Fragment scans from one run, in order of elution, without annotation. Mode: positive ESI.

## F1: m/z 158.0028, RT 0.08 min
125.0024	999
106.9919	490
97.0075	410
78.9971	105
128.9506	82
55.9348	67
146.9612	42
135.9452	41

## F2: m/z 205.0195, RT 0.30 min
90.9766	999
159.0141	585
136.0480	91

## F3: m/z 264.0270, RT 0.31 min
112.8956	999
174.0137	589
108.0419	358
152.0220	203
222.9886	108
196.8793	99
62.9821	86
161.0059	83
264.0272	62
117.9874	61
122.9244	56
176.0659	51

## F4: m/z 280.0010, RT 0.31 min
166.0838	999
189.9875	925
137.0708	750
238.9622	416
234.9813	279
112.8957	272
280.0011	231
136.0481	205
98.0576	158
93.9427	156
164.9300	129
167.0883	117
210.9969	106
185.0159	81
176.9799	79
212.8528	77
221.0181	74
114.8929	69
124.0159	68
212.9735	67
96.9219	66
78.9559	63
62.9821	57
150.9767	50
211.0188	49
154.9692	45
215.1392	42
138.0548	41

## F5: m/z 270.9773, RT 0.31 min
135.0028	999
158.0301	158
136.0481	151
134.0188	114
135.9771	100

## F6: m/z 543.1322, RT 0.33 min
135.0028	999
543.1335	346
270.9776	248
176.0660	137
166.9504	132
135.9773	125
150.9768	123
485.3023	108
192.0401	94
112.8955	89
120.0031	55
90.9765	49
226.9502	46
160.0371	41

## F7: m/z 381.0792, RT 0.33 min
381.0792	999
212.9994	250
135.0026	249
176.0658	240
136.0481	233
226.9094	132
186.9167	94
312.9086	85
192.0397	76
160.0365	71
191.0773	62
214.0066	55
244.9200	54
200.0399	53
270.8986	51
178.0237	46
62.9821	46
170.9432	44
154.9690	39
268.0889	38
228.9465	37
250.9554	33
132.9870	32
177.0250	32
116.0470	30
267.0566	22
134.0188	18
162.0502	17

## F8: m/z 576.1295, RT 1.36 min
254.0333	999
210.0437	996
397.0706	748
236.0229	656
192.0331	382
327.1012	311
415.0814	254
228.0544	163
398.0749	76
353.0811	72
86.0965	66
272.0441	48
345.1127	44
255.0376	41

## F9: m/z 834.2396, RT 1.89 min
260.0592	999
322.0598	449
304.0487	339
278.0695	328
569.1443	127
551.1341	88
242.0490	71
276.0537	70
286.0395	61

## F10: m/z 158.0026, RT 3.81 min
125.0025	999
106.9919	435
97.0076	425
78.9972	76
84.0808	47

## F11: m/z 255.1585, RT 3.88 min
159.1168	999
133.1011	990
119.0855	976
232.9279	805
93.0699	792
81.0700	703
219.1379	644
173.1326	640
79.0544	600
91.0541	571
177.1273	565
201.1272	560
95.0854	550
84.0808	542
131.0854	538
161.0960	533
109.1012	508
105.0698	506
107.0855	505
89.0597	484
117.0697	456
255.1563	453
149.1324	444
183.1166	435
135.1167	424
250.9388	410
84.9598	405
67.0545	404

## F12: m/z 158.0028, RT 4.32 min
125.0024	999
106.9919	433
97.0075	424
78.9971	79

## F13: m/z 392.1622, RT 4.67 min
203.0432	999
204.0467	248
166.0776	102
202.0497	46

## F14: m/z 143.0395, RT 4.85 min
79.0180	999
88.0231	390
120.0235	365
84.9597	247
70.0128	180
97.0075	88
56.9652	88
102.9702	54

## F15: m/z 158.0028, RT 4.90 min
125.0024	999
106.9919	448
97.0076	420
78.9972	90

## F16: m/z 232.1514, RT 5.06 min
200.1300	999
191.1245	287
209.1354	132
208.9550	114
58.0655	63
98.9754	47
116.9860	44

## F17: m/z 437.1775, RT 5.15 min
391.1464	999
373.1352	241
414.1641	159
409.1570	122
392.1494	86
432.1739	53
396.1514	46

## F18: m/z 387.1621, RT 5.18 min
172.9427	999
341.1305	959
190.9531	648
154.9320	363
323.1195	354
136.9214	110
56.9652	107
147.1167	91
359.1410	63
342.1337	63
105.0697	41
57.0703	41

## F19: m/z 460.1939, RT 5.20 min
391.1463	999
373.1353	166
414.1621	154
409.1566	102
392.1493	82
396.1514	45

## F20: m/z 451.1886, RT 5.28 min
405.1531	999
387.1428	234
428.1693	187
410.1579	172
175.1479	82
406.1562	81
423.1654	44
109.1012	42
81.0700	42
95.0856	40

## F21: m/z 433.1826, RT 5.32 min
405.1617	999
387.1512	735
378.1461	102
423.1721	97
171.1379	93
369.1401	92
406.1651	84
351.1277	81
387.6530	72
388.1543	61
89.0597	44
428.1772	40

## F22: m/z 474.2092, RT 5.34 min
405.1616	999
387.1511	441
428.1773	130
423.1720	82
406.1647	72
410.1666	62
369.1397	55
351.1274	50

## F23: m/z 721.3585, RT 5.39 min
405.1617	999
387.1510	227
373.2735	154
601.3594	151
309.2569	130
355.2635	117
391.2842	116
423.1723	109
250.9896	87
406.1653	81
89.0597	77
583.3489	71
374.2773	53
232.9790	50
310.2600	41

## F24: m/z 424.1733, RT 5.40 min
419.1677	999
401.1572	194
363.1778	98
420.1713	81
241.9823	60
303.1560	52
379.1631	52
391.1740	47
91.0541	42

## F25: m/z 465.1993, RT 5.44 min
419.1677	999
401.1572	212
442.1837	177
424.1729	175
420.1712	89

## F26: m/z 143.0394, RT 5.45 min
79.0180	999
88.0231	387
70.0128	183
120.0235	135
56.9652	83
84.9597	73

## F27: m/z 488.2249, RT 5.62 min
419.1773	999
401.1668	599
442.1931	108
383.1553	85
437.1877	83
420.1805	82
365.1432	62
424.1823	54
402.1701	53

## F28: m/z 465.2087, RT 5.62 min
419.1764	999
401.1663	398
442.1932	157
437.1887	106
420.1797	82
424.1802	69
383.1564	61
460.2057	44
71.0494	43
365.1429	40

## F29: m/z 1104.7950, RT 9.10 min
227.2005	999
199.1691	295
255.2316	293
89.0596	67
228.2031	43
95.0854	42

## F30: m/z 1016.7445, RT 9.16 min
227.2006	999
199.1691	159
255.2316	147
228.2039	50

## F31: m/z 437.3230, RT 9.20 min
437.3229	999
227.2007	20
98.9840	9

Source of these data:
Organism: Homo sapiens
Instrument: Q Exactive
Study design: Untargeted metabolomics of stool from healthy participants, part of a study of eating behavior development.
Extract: ethanol-water (9:1)
Clinical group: healthy
Material: stool
Method: C18 RP-UHPLC, Q Exactive, positive mode
Dataset: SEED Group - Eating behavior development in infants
